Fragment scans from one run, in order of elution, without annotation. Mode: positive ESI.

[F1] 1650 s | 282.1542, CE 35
102.9809 359
193.0328 148
199.9557 196
203.9947 163
228.8289 143
236.1696 150
254.2236 135
264.1645 999
264.8911 140
266.1776 190

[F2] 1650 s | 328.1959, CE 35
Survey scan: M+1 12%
121.0532 999
122.0021 508
167.0111 217
214.9367 342
250.9996 501
252.9504 857
271.1477 425
287.9542 159
311.1954 899
311.9839 202

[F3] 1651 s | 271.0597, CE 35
138.9157 85
152.0140 360
152.9881 367
224.8965 80
227.1376 892
229.0103 100
237.0990 303
243.1450 85
253.1780 167
271.0616 999

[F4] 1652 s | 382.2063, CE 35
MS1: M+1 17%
149.0105 329
166.9152 999
213.1088 336
214.0938 148
220.1968 437
252.9724 244
293.2730 258
309.9449 177
346.7864 445
364.1127 620

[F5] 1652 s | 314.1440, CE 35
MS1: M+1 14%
120.9958 98
134.9395 496
296.0376 227
296.7884 999

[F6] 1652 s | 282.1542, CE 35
85.0131 343
102.9689 183
236.1611 473
246.1254 248
254.0665 130
263.1655 235
264.2359 999
265.1620 256
266.1514 651
272.6970 115

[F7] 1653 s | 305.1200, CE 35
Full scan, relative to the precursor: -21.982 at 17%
142.9565 999
185.0356 96
203.0771 91
239.0818 67
258.9760 71
269.0916 76
286.2910 65
287.1091 189
295.9180 53

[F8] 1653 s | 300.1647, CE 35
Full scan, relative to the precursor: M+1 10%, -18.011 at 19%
120.9981 116
122.0357 91
283.1679 155
283.9770 73
286.0707 999
287.0453 90

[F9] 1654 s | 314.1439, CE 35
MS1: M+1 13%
120.9404 95
134.9482 450
296.0296 206
296.8844 999

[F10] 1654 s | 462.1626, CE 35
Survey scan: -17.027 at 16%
150.9594 240
166.0954 487
192.9059 580
207.1262 771
282.7966 212
312.8574 406
425.9053 507
426.7765 999
444.0374 738
445.0634 269

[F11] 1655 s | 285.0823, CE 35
152.9379 999

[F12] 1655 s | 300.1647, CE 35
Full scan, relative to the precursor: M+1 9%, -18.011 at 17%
121.0103 70
122.0191 77
283.0865 109
283.9305 91
286.0573 999
287.1343 113

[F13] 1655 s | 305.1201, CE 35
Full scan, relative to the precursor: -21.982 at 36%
143.0391 999
185.0417 125
202.9427 127
241.0993 44
259.0125 108
263.9307 46
269.2664 40
286.2047 68
287.1735 258

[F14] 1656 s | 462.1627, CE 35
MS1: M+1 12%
151.1428 390
166.0468 270
193.0647 539
207.0917 230
312.7340 434
330.0701 135
416.1179 131
425.9622 490
426.7582 999
444.2097 447

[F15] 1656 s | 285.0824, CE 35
152.9589 999

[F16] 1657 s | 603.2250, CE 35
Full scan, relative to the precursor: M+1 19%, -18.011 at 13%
240.2537 815
339.1832 343
397.2297 353
451.2874 295
471.0724 736
513.1499 247
537.8314 261
541.1284 363
549.2002 494
585.2961 999

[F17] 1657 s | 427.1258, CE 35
212.9646 548
214.0447 999
215.2015 90
264.2425 178
265.2137 213
294.3086 103
311.0729 320
336.0975 105
409.1357 601
418.4784 145

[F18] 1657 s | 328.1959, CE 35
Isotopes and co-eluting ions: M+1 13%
120.9747 981
122.0464 564
174.9140 124
215.0807 154
250.9764 162
252.9936 695
270.0753 106
271.0099 309
311.0987 999
320.0376 117

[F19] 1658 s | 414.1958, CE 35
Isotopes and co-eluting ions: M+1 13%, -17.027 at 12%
132.0998 181
153.1414 141
198.9194 999
217.0465 453
228.8643 409
258.9259 150
264.9793 177
295.0027 471
396.1773 514
396.8068 426

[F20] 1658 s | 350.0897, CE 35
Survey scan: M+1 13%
169.9647 134
188.0063 999

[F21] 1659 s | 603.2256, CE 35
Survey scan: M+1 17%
235.2652 185
238.9459 298
333.8324 180
351.3081 221
424.4459 211
440.8802 197
454.0823 176
493.4724 335
584.8788 999
585.4905 341

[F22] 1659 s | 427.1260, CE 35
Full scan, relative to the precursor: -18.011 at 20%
167.1597 135
213.0743 470
214.2271 999
215.1563 142
265.2266 254
281.2224 144
294.8193 170
311.3350 213
337.3345 139
409.2284 732

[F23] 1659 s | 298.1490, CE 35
118.8723 411
136.0268 324
166.0819 999
168.1000 247
180.0222 217
237.9182 236
252.1290 622
256.2024 282
263.1509 655
280.1691 920

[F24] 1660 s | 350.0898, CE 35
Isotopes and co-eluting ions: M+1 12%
170.0672 130
187.9794 999

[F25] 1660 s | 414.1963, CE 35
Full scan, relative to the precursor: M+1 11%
132.0458 131
199.0104 999
216.1297 194
217.0308 365
229.1197 140
258.8020 272
294.7760 439
378.8139 181
396.2256 457
396.9003 375

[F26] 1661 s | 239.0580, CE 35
100.9637 52
132.9993 47
220.9684 999

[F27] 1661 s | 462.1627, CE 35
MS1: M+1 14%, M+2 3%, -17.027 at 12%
192.9070 318
194.0414 228
208.0193 302
287.1857 579
301.0920 355
334.0850 362
417.1812 276
426.7227 662
427.6822 999
445.2343 599

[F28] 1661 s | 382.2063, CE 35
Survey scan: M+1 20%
166.9748 612
168.0886 693
221.2163 375
251.2681 999
253.0481 492
294.1961 617
311.7425 307
337.0562 235
347.9316 758
365.2434 900

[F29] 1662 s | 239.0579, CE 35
100.9621 55
133.0141 42
220.9924 999

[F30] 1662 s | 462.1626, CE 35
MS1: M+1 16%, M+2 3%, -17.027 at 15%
206.9901 239
207.9117 356
251.8919 219
316.2301 245
334.0967 528
409.4603 322
419.0510 167
427.2708 688
427.8786 589
445.1389 999

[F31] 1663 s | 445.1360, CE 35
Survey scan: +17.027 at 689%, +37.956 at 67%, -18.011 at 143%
181.1959 233
233.0909 471
283.2476 610
312.1733 918
333.8466 181
345.0945 190
370.2164 172
407.7549 212
427.2665 999
429.2483 206

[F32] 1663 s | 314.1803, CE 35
120.9745 999
135.0113 196
199.1141 193
217.1268 123
271.0308 115
286.1724 119
296.2029 515
296.8928 745
299.2459 105
300.0690 101

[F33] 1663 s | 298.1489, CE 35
135.9451 205
166.0169 452
167.9106 105
213.0479 130
252.1419 356
256.0053 109
262.9771 222
270.2748 82
280.2621 999
281.2650 88

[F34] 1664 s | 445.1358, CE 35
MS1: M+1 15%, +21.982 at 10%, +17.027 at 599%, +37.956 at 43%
213.2222 284
281.1591 403
283.0580 850
307.3007 126
312.1908 999
341.2758 206
370.0476 177
407.7295 507
409.1592 421
427.1614 613

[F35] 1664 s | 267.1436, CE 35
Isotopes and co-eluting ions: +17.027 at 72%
194.8185 96
205.0104 70
207.0195 140
221.0217 459
222.8583 74
226.0917 124
231.2110 199
249.0636 999
250.9902 366
252.1626 154

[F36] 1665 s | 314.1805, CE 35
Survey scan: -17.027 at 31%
121.0532 999
134.8280 177
152.0160 150
199.0531 132
217.1927 145
268.2287 67
271.1179 71
296.1958 587
297.0061 280
300.0385 87

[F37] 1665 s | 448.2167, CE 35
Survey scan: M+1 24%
166.0697 999
319.1844 45
430.1797 72

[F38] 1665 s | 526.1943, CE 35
295.0424 266
306.1487 271
350.0797 406
364.2720 690
379.2212 507
385.2598 359
433.3442 440
467.0623 323
508.1994 783
516.9633 999

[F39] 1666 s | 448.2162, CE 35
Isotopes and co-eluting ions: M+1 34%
166.1052 999
319.0932 96
430.1978 145

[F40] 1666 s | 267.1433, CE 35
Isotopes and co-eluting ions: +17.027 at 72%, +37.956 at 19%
150.9276 137
206.9392 270
211.1459 176
221.1575 999
234.8660 133
239.1020 165
240.1945 221
249.1082 947
250.9778 511
251.9261 169

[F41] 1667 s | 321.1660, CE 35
236.1406 999

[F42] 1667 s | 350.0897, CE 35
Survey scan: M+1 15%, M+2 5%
169.9677 105
170.9964 136
188.0489 795
188.9746 999

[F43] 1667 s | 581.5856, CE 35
302.1468 433
317.2327 448
333.9166 999
358.2759 511
409.1164 565
505.4224 459
508.5893 996
535.1597 707
547.2062 446
563.0720 651

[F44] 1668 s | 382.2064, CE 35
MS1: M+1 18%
221.0451 512
251.1138 266
253.1429 315
254.1454 303
293.8367 504
294.8804 483
337.1693 588
346.9142 318
365.0440 999
373.8530 190

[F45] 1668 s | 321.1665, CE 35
236.1595 999

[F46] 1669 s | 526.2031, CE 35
187.0033 261
188.0885 275
352.2502 256
353.1729 617
364.1918 999
460.1189 487
467.1907 399
482.2397 638
507.9055 728
517.1285 369

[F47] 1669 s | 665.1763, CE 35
221.1403 485
239.1217 999
326.8902 241
352.2877 209
422.1929 198
462.1620 185
489.3331 327
501.7841 323
519.1487 213
647.3146 441

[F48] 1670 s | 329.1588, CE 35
120.9935 941
121.9556 571
174.9846 157
212.0688 119
214.9412 351
252.8482 433
271.0501 343
293.1042 117
311.1141 999
312.0838 270

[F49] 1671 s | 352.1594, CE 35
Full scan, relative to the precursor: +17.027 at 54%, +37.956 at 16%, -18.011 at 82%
171.9711 92
187.9904 242
188.9333 91
189.9551 999

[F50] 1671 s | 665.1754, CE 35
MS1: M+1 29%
221.0932 503
239.0213 999
267.0625 352
358.0583 341
427.1751 263
465.3286 330
483.0366 337
532.5192 261
619.1221 341
647.2552 527

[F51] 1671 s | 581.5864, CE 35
305.9344 474
334.1840 853
350.2590 332
385.6795 289
405.2562 746
442.2004 429
491.0098 306
562.7180 305
563.3401 999
564.3694 645

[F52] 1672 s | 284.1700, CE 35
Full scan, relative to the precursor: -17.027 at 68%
121.1179 210
135.0152 233
191.1768 244
240.1627 391
247.1596 559
248.3010 566
248.9280 337
266.1822 940
267.0925 261
270.0803 999

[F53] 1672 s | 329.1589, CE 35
121.0379 907
122.0062 495
215.1675 316
251.0172 296
252.8682 642
271.2149 298
275.9947 105
282.9926 113
311.1610 999
312.0709 305

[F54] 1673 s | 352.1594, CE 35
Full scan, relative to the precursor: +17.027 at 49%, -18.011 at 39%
172.0363 124
187.9980 196
188.9171 88
189.9821 999

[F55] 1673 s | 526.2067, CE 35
327.8494 192
335.3986 199
352.1721 274
353.2729 579
364.3918 195
397.1859 795
451.1153 225
467.1395 276
482.2960 322
508.1077 999

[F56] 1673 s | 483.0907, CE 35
307.0530 999
354.1790 195

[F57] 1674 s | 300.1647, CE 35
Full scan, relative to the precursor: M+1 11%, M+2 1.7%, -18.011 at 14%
102.9837 53
121.0366 999
282.0093 124
282.7856 469
286.0370 73

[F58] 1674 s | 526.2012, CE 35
169.8142 146
335.0748 159
352.1342 999
353.1478 555
364.3260 851
377.0704 154
451.2879 458
467.1261 279
482.2771 201
508.0208 489

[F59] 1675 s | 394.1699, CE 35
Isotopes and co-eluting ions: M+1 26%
179.0485 196
196.7738 193
214.8892 999
231.2263 50
232.1525 108
247.0009 156
350.2216 62
358.3337 45
376.1721 118
377.2815 44

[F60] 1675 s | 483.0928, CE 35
307.0736 999
354.1324 220

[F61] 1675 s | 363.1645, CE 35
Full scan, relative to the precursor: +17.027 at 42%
174.0746 173
201.1615 321
242.2663 206
243.9868 189
260.2981 189
271.1695 306
304.9270 194
317.2955 596
327.1139 230
345.0418 999

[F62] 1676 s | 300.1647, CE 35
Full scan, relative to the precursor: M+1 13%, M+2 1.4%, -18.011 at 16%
102.9798 45
121.0108 999
282.7543 540
286.0935 85

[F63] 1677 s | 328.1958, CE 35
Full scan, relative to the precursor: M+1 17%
103.0183 93
120.9874 999
310.0147 44

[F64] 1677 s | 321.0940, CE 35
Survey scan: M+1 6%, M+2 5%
236.1331 999
303.0628 107

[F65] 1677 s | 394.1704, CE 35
179.0829 225
197.0266 58
214.9241 999
232.0555 260
246.9037 350
311.2281 59
323.1150 65
350.1727 104
358.2895 58
376.2773 186

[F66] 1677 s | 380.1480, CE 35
233.2434 80
234.0267 240
250.9840 999
305.1313 99

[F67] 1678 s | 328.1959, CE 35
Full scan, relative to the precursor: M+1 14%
103.0363 73
120.9281 999
310.0930 44

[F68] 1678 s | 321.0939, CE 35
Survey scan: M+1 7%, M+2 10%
127.0352 42
144.9639 97
162.9409 71
236.1571 999
302.2100 112
303.0754 197
312.1693 46

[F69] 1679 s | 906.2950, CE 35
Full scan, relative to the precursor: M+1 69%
323.1371 391
499.2393 238
759.2293 424
844.3146 999

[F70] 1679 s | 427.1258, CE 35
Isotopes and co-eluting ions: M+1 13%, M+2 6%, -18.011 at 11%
146.1685 226
225.1560 302
259.1308 239
266.2472 229
298.1651 251
330.2447 652
370.7316 548
392.3503 332
410.1384 999
410.9999 252

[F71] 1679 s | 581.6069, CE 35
230.9769 167
306.1718 393
317.0889 101
333.9508 999
392.3911 67
409.0416 184
418.8580 94
452.9357 82
535.1389 93
563.2974 69

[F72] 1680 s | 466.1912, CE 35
287.1329 226
291.1816 290
304.1322 199
305.0718 999
310.9793 203
319.0760 171
335.2216 147
337.1281 600
391.2491 231
448.4670 146

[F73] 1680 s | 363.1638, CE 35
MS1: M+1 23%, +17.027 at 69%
136.9130 198
178.9789 205
226.8381 229
313.9013 398
316.9599 263
333.3120 208
336.2035 385
344.6921 278
345.3102 999
353.7066 228

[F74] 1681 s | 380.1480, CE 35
216.1002 44
232.9593 44
234.0902 295
251.0320 999
305.1479 81

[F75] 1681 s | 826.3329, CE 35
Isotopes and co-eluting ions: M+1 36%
307.0600 293
345.0492 322
393.4342 294
470.1992 469
531.7693 389
562.0295 999
636.0727 310
697.1601 312
738.7941 481
751.4115 523

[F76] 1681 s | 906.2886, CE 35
458.2573 484
546.8983 999
681.8980 449

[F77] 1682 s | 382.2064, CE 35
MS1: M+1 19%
149.0745 516
166.9967 648
213.2233 116
236.1465 200
252.1739 137
253.1435 759
292.8492 999
328.8163 449
346.9573 211
364.2252 600

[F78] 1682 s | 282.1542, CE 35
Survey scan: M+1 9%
119.9895 192
136.1313 170
199.9407 692
209.1678 165
236.0135 585
240.2400 209
264.2053 999
265.1411 328
266.0297 857
266.9698 281

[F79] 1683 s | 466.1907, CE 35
269.0299 222
291.1261 381
304.1265 533
305.1495 703
319.0562 706
336.1077 202
337.1469 999
375.2908 278
403.2290 219
448.1994 772

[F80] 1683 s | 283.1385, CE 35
95.0126 251
121.1342 146
134.9772 290
149.0718 296
163.0735 185
236.9208 606
247.3008 404
255.0302 150
265.3170 999
266.9604 527

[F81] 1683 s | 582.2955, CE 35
231.0562 255
272.3248 114
317.0445 210
326.7690 143
334.1634 999
409.0460 567
414.0695 135
450.3315 116
453.0660 273
564.0807 238

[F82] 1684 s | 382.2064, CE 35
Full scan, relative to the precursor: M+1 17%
149.0466 562
166.9376 730
236.0562 286
251.1837 326
253.1332 878
292.3617 306
293.0651 918
307.2987 269
328.2746 351
364.1177 999

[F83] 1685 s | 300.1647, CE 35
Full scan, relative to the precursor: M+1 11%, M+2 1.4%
286.0609 999
287.0764 56

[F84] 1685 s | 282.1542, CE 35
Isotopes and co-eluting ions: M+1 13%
119.9603 177
136.0443 374
199.9036 615
236.1679 359
238.0495 192
250.0664 178
264.1727 816
265.2175 123
265.9484 999
267.0597 168

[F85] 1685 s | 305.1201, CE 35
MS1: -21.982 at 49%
143.0325 999
184.9914 111
203.0978 65
258.8373 80
287.2553 166

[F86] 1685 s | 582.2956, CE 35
231.1070 248
306.1258 577
313.1093 230
333.9819 999
386.1052 655
482.2699 307
484.0131 244
536.1527 487
541.4340 291
564.3557 740

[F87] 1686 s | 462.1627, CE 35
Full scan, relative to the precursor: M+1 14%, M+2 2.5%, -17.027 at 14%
166.0672 344
193.0954 291
207.0507 406
209.0633 115
250.7582 164
418.1668 558
425.1372 213
426.2860 999
426.9067 473
444.1924 713

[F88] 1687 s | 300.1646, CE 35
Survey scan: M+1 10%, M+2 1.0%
121.1166 85
121.9841 73
283.3301 98
286.1316 999
287.1327 72

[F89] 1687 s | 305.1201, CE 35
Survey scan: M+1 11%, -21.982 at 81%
143.0286 999
184.9894 144
202.9079 94
259.1151 74
286.9191 110

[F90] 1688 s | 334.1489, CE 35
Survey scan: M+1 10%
136.9346 813
189.8755 57
245.1523 57
271.9057 44
280.2723 88
281.0356 999
287.9909 52
298.1495 139
316.1487 350

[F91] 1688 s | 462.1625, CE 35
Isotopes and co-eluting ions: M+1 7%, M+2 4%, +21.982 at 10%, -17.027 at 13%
166.1414 240
192.9440 490
194.0853 135
207.0784 626
207.9292 155
280.9469 135
408.9617 203
417.9935 474
426.4334 999
444.1660 519

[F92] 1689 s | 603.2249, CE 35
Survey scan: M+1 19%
248.1010 192
322.9032 244
337.1198 64
340.7190 283
423.0375 121
451.4636 113
452.0746 999
491.9931 365
559.5356 87
585.2678 190

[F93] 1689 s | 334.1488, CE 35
137.0553 832
172.0617 68
190.0063 63
232.0177 72
244.9464 49
280.8604 999
298.0068 101
298.6861 61
316.0155 348
316.8249 59

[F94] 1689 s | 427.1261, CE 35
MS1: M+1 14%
197.0806 410
213.1725 700
214.1599 579
265.2233 238
294.2785 316
312.2995 227
330.2123 857
408.3485 331
409.1581 999
418.0464 267

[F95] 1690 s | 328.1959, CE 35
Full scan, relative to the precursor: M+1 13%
102.9971 136
120.9401 999
121.9418 827
240.0096 116
251.0947 317
252.8931 511
271.0724 214
283.0785 232
311.1674 959
312.2146 570

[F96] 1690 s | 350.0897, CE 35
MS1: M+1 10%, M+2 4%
169.9810 142
187.9315 999

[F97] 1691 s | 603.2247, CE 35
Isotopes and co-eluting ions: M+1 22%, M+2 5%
207.9824 68
226.1192 67
279.9301 50
323.1143 97
340.2994 45
341.0217 191
452.1023 999
474.2753 56
491.8878 209
585.2274 126

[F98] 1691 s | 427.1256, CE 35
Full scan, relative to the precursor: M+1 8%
197.0039 285
213.0831 776
215.0166 250
247.0963 402
265.3330 283
294.1241 684
311.0202 231
330.1650 871
337.0163 225
408.7517 999

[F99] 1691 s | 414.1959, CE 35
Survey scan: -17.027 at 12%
132.0816 663
189.1837 132
199.0483 924
216.9145 516
264.7192 241
294.9530 477
324.1862 161
368.1336 163
396.0971 999
396.8132 367

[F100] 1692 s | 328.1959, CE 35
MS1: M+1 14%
102.9770 113
121.0165 926
122.0538 591
215.1746 128
250.8831 260
252.9058 353
271.2834 194
283.3065 79
311.1847 999
312.1573 427

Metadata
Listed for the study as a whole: Petroselinum crispum, blank sample
Acquired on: LTQ-FT (Thermo Fisher Scientific)
Sample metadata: tissue: shoot; organism: Petroselinum crispum; cultivar: Paramount
Project: LC-MS analysis of parsley
